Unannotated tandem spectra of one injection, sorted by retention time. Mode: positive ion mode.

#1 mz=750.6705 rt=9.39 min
intense [> 40 %]: 750.6714 | moderate [10–40 %]: 88.1134, 453.3950 | faint [≤ 10 %]: 451.3775, 465.3942, 477.3953, 479.4108, 491.4087, 505.4225, 519.4385, 533.4541, 547.4714, 549.4857, 561.4880, 563.5093, 575.5026, 589.5154, 603.5359, 715.5938, 733.6370

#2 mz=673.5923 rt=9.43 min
intense [> 40 %]: 369.3531, 673.5977 | moderate [10–40 %]: 367.3362 | faint [≤ 10 %]: 109.1064, 123.1188, 135.1167, 147.1124, 175.1506, 203.1775, 233.2343, 257.2281, 259.2474, 273.2618, 287.2676, 305.2444, 305.2598, 370.3409, 370.3611, 453.3524, 655.6473

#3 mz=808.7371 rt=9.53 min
intense [> 40 %]: 808.7311 | moderate [10–40 %]: 88.1130, 577.5163 | faint [≤ 10 %]: 184.0728, 495.4403, 505.3004, 523.4717, 535.4352, 549.4869, 551.5002, 578.5232, 579.5244, 605.5414, 749.5020, 757.5821, 773.6188, 791.6595

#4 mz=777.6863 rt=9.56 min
intense [> 40 %]: 759.7405, 777.6804 | moderate [10–40 %]: 576.5074 | faint [≤ 10 %]: 88.1123, 264.2670, 265.2743, 477.3916, 479.4083, 480.4153, 491.4127, 493.4179, 502.4970, 503.4127, 503.4985, 504.4091, 522.4582, 523.5198, 553.5151, 562.4806, 564.5071, 575.5007, 578.5199, 760.6586

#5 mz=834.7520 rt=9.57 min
intense [> 40 %]: 834.7467 | moderate [10–40 %]: 88.1138, 575.5059 | faint [≤ 10 %]: 521.4551, 523.4699, 535.4369, 537.4562, 547.4665, 549.4899, 561.3481, 577.5178, 603.5351, 817.6908

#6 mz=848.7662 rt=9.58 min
intense [> 40 %]: 848.7639 | moderate [10–40 %]: 102.1288 | faint [≤ 10 %]: 74.0986, 88.1150, 100.1142, 101.1098, 537.4841, 547.4724, 549.4909, 566.4958, 573.5004, 575.5053, 648.4947, 753.4053, 761.5767, 788.6828, 812.7371, 830.7768, 831.6552, 831.8380, 845.6558

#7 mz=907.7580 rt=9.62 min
intense [> 40 %]: 907.7621 | moderate [10–40 %]: 822.6628 | faint [≤ 10 %]: 59.0634, 285.2231, 603.5425, 605.5472, 605.5696, 608.5084, 625.5219, 634.5293, 651.5385, 847.5752, 871.6724, 872.7830, 889.7758, 890.8436

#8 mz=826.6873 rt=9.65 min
intense [> 40 %]: 826.6866 | moderate [10–40 %]: 527.4095, 603.5328 | faint [≤ 10 %]: 161.1324, 263.2360, 525.3926, 529.3912, 529.4271, 537.4915, 553.4850, 577.5050, 587.5255, 809.6696, 809.7150, 809.7522, 821.6613

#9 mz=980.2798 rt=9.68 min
intense [> 40 %]: 963.7263, 980.2727 | moderate [10–40 %]: 429.0892 | faint [≤ 10 %]: 221.0809, 281.0516, 291.2334, 341.0192, 347.2637, 355.0694, 415.0364, 503.1084, 655.4900, 822.6631, 895.6677, 895.7079, 895.7507, 897.6996, 898.6945, 945.7975, 963.2555

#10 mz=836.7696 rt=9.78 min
intense [> 40 %]: 88.1137, 836.7623 | moderate [10–40 %]: 577.5179 | faint [≤ 10 %]: 523.4711, 549.4856, 551.5026, 563.4641, 575.4996, 605.5544, 819.6954

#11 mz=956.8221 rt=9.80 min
intense [> 40 %]: 874.6929 | moderate [10–40 %]: 635.5010, 798.6657, 939.7601 | faint [≤ 10 %]: 88.1142, 201.1667, 609.4875, 611.4841, 623.5016, 637.5037, 637.5474, 659.4975, 696.5020, 798.7083, 849.5288, 871.7022, 871.7329, 873.6862, 876.6414, 898.6643, 898.7065, 921.8482, 924.7551, 938.8420, 939.7288, 947.7175, 953.7449

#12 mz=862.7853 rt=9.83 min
intense [> 40 %]: 88.1135, 862.7772 | moderate [10–40 %]: 575.5028, 577.5170, 603.5323 | faint [≤ 10 %]: 549.4836, 589.4833, 845.7144, 860.0351

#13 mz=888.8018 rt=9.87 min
intense [> 40 %]: 88.1136, 888.7953 | moderate [10–40 %]: 575.5029, 601.5177 | faint [≤ 10 %]: 573.4858, 577.5145, 589.4826, 603.5336, 871.7343, 885.9556

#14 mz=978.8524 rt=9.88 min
intense [> 40 %]: 978.8470 | moderate [10–40 %]: 102.1283 | faint [≤ 10 %]: 88.1124, 100.1161, 369.3547, 601.5294, 673.5186, 925.7900, 943.7997, 961.8486

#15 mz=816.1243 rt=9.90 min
intense [> 40 %]: 577.5067, 797.7861 | moderate [10–40 %]: 184.0750, 313.2938, 519.4348, 519.4600, 543.4319, 549.4879, 575.5056, 577.5298, 799.7048

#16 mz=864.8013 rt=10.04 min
intense [> 40 %]: 88.1137, 864.7947 | moderate [10–40 %]: 577.5206 | faint [≤ 10 %]: 549.4887, 551.5062, 605.5497, 847.7440, 862.0298

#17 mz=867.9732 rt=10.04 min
intense [> 40 %]: 88.1133 | moderate [10–40 %]: 89.1163, 563.7967, 579.5190, 580.5231 | faint [≤ 10 %]: 90.1172, 116.1451, 564.8070, 565.8099, 577.5099, 579.5508, 607.5469, 611.8651, 612.8859, 613.8987, 864.7232

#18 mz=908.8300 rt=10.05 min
intense [> 40 %]: 575.5016, 587.5032, 589.5202, 611.5029, 891.7404 | moderate [10–40 %]: 337.2747, 561.4871, 599.4990, 609.4879, 623.5051, 635.5078, 649.5203, 826.6954, 890.8325 | faint [≤ 10 %]: 203.1794, 269.2279, 287.2359, 299.2377, 313.2667, 325.2741, 339.2908, 585.4836, 601.5221, 613.5230, 621.4899, 625.5219, 873.7352, 901.7361

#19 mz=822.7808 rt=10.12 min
intense [> 40 %]: 523.4678, 524.4763, 525.4789, 548.4763, 549.4799, 576.5071, 577.5110 | moderate [10–40 %]: 521.4532, 522.4607, 547.4730, 550.4918, 551.4946, 575.5028, 579.5248, 604.5393, 605.5411 | faint [≤ 10 %]: 263.2371, 264.2416, 519.4393, 520.4438, 552.5078, 553.5139, 578.5236, 603.5367, 787.7080, 805.7155, 820.1174

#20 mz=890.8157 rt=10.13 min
intense [> 40 %]: 890.8105 | moderate [10–40 %]: 88.1137, 577.5193 | faint [≤ 10 %]: 575.5018, 579.5332, 603.5342, 605.5471, 617.5081, 873.7453

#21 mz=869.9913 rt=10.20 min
intense [> 40 %]: 549.4997, 588.5950 | moderate [10–40 %]: 264.2609, 264.2724, 550.4944, 563.5001

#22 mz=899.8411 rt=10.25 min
intense [> 40 %]: 599.5015, 600.5042, 601.5169, 602.5195, 604.5357, 882.7589 | moderate [10–40 %]: 575.5029, 576.5062, 598.4910, 603.5340, 625.5182, 626.5214, 864.7510 | faint [≤ 10 %]: 261.2215, 262.2252, 263.2372, 265.2525, 289.2530, 337.2741, 339.2901, 340.2936, 549.4871, 550.4910, 577.5187, 578.5214, 597.4874, 628.5372, 896.9105

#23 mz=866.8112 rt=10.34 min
intense [> 40 %]: 575.5005, 866.8048 | moderate [10–40 %]: 88.1131, 549.4848, 551.5002, 577.5153, 603.5322 | faint [≤ 10 %]: 239.2354, 313.2689, 521.4727, 547.4711, 551.4683, 552.4963, 566.5026, 579.5005, 779.6116, 779.6272, 813.7277, 831.7101, 848.7344, 848.7592, 863.9987

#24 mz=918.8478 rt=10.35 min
intense [> 40 %]: 88.1133, 613.8906, 614.8937, 918.8426 | faint [≤ 10 %]: 605.5450, 612.8778, 615.8972

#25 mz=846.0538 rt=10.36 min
intense [> 40 %]: 369.3542, 549.4868, 601.5078, 758.5828, 828.7245 | moderate [10–40 %]: 243.0824, 548.5839

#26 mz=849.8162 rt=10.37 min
intense [> 40 %]: 551.5021, 552.5049, 575.5017, 576.5047 | moderate [10–40 %]: 549.4872, 550.4902, 577.5168, 578.5206, 604.5367 | faint [≤ 10 %]: 239.2372, 263.2371, 313.2738, 547.4718, 548.4742, 603.5334, 832.7456, 847.0504

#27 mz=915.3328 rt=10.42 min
intense [> 40 %]: 610.8729, 611.8798, 915.3317 | moderate [10–40 %]: 612.8851, 613.8906 | faint [≤ 10 %]: 609.8658, 614.8949

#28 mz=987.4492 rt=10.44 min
intense [> 40 %]: 88.1137, 905.7549 | moderate [10–40 %]: 102.1290 | faint [≤ 10 %]: 89.1153, 103.1315

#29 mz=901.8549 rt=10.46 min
intense [> 40 %]: 600.5064, 601.5178, 602.5203, 603.5338, 604.5361, 628.5381, 884.7758 | moderate [10–40 %]: 577.5193, 578.5223, 599.5032, 605.5514, 606.5524, 627.5345, 866.7681 | faint [≤ 10 %]: 261.2218, 263.2379, 264.2411, 265.2536, 289.2530, 337.2737, 339.2906, 340.2941, 341.3052, 551.5038, 552.5077, 575.5016, 576.5067, 898.9185

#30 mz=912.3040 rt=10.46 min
intense [> 40 %]: 591.5326, 894.8626 | moderate [10–40 %]: 613.5187, 625.5175, 895.7767, 912.3118 | faint [≤ 10 %]: 203.1794, 264.2692, 269.2245, 287.2363, 327.2883, 339.2910, 565.5192, 589.5146, 599.4992, 603.5352, 607.8540, 608.8574, 609.8659, 610.8786, 611.5033, 611.8794, 612.8878, 614.6155, 615.5381, 627.5319, 639.5270, 905.7563

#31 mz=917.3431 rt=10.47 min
intense [> 40 %]: 612.8862, 917.3470 | moderate [10–40 %]: 613.8920 | faint [≤ 10 %]: 611.8790, 614.8961

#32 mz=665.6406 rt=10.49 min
intense [> 40 %]: 369.3518, 370.3554 | faint [≤ 10 %]: 135.1176, 147.1173, 161.1332, 243.2103, 367.3367, 368.3399, 648.5789

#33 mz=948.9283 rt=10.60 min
intense [> 40 %]: 88.1138 | moderate [10–40 %]: 89.1167, 102.1288, 612.8920, 644.9430, 645.9464 | faint [≤ 10 %]: 613.8952

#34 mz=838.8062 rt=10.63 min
intense [> 40 %]: 551.5045, 565.5198 | moderate [10–40 %]: 537.4891, 579.5359 | faint [≤ 10 %]: 593.5521

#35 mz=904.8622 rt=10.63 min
intense [> 40 %]: 602.5229, 603.5291, 604.5380, 605.5419, 606.5547, 607.5578 | moderate [10–40 %]: 601.5190, 631.5605, 887.7967 | faint [≤ 10 %]: 575.5040, 576.5076, 577.5127, 578.5212, 579.5267, 630.5543, 869.7837, 901.9328

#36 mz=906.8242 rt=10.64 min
intense [> 40 %]: 906.8313 | moderate [10–40 %]: 604.5297, 605.5391, 606.5426, 607.5513 | faint [≤ 10 %]: 575.5045, 576.5064, 577.5071, 581.5288, 602.5245, 603.5270, 608.5607, 609.5640, 631.5536, 632.5650, 633.5732, 889.8093

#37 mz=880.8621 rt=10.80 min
intense [> 40 %]: 578.5229, 579.5287, 580.5388, 581.5413, 606.5546, 607.5596 | moderate [10–40 %]: 551.5044, 577.5188, 605.5513 | faint [≤ 10 %]: 863.7950

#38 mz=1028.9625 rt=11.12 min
intense [> 40 %]: 1028.9537 | faint [≤ 10 %]: 88.1128, 100.1145, 717.6793, 844.8093, 927.8017, 927.8379, 965.6152, 968.8832, 989.8475, 993.9532, 998.8004, 1011.9014, 1012.0676

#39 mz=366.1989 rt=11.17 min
intense [> 40 %]: 88.1136, 279.0921 | moderate [10–40 %]: 201.0468, 366.2033 | faint [≤ 10 %]: 149.0178, 223.0992, 279.1538, 283.1535

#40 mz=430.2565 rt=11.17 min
intense [> 40 %]: 88.1137, 165.0911, 166.0954, 430.2536 | moderate [10–40 %]: 102.1278, 149.0955, 163.1109, 164.1126, 177.0934, 192.1132, 205.1231, 206.1233, 304.2249, 318.2436, 402.3549, 412.3667 | faint [≤ 10 %]: 71.0873, 175.1129, 176.1189, 178.0835, 178.0970, 191.1013, 201.1189, 220.1409, 234.1696, 262.9916, 303.2251, 360.3014

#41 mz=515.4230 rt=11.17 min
intense [> 40 %]: 515.4182 | moderate [10–40 %]: 88.1137, 102.1280, 143.0149, 329.2172 | faint [≤ 10 %]: 55.0244, 89.0070, 89.1127, 115.0216, 116.1486, 125.1067, 329.1980, 329.2323, 413.2647, 414.2704, 455.2267

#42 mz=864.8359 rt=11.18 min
intense [> 40 %]: 565.5533, 591.5671 | moderate [10–40 %]: 563.5365, 577.5181, 847.8112 | faint [≤ 10 %]: 579.5288, 593.5942, 605.5563, 619.6109, 647.6322

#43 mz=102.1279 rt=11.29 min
intense [> 40 %]: 60.0483, 102.1299 | moderate [10–40 %]: 58.0687, 60.0850 | faint [≤ 10 %]: 53.0050, 57.0733, 72.0833, 74.0994

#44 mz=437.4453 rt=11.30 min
intense [> 40 %]: 88.1141, 437.4439 | moderate [10–40 %]: 350.3423, 377.2534 | faint [≤ 10 %]: 90.1155, 102.1276, 350.2204, 354.1989, 354.2520, 377.2317

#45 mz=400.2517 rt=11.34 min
intense [> 40 %]: 88.1130, 400.2522 | moderate [10–40 %]: 383.2778 | faint [≤ 10 %]: 102.1257, 271.1554, 279.9373

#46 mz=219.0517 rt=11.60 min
intense [> 40 %]: 98.9764 | moderate [10–40 %]: 158.9963, 159.0327 | faint [≤ 10 %]: 54.9885, 71.9536, 158.0154, 177.9798, 200.9258, 203.1430

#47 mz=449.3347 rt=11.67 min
intense [> 40 %]: 59.0625, 449.3407 | faint [≤ 10 %]: 88.1147, 102.1287, 350.3415, 366.1984, 431.0895

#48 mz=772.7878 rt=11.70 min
intense [> 40 %]: 755.7614, 772.7886 | moderate [10–40 %]: 475.5225 | faint [≤ 10 %]: 97.1020, 111.1165, 279.2321, 298.2783, 433.4075, 492.5489, 503.4807, 517.4910, 531.5068, 571.6229, 643.6373, 671.6748

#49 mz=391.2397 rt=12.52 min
intense [> 40 %]: 149.0234 | moderate [10–40 %]: 167.0340 | faint [≤ 10 %]: 71.0877, 113.1332, 261.1490, 279.1595

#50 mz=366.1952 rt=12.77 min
intense [> 40 %]: 88.1133, 279.0938 | moderate [10–40 %]: 201.0468, 366.1989 | faint [≤ 10 %]: 223.1072, 331.2494, 349.2517

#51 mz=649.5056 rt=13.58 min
intense [> 40 %]: 562.4010, 649.5007 | moderate [10–40 %]: 88.1135

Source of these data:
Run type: pooled QC
Method: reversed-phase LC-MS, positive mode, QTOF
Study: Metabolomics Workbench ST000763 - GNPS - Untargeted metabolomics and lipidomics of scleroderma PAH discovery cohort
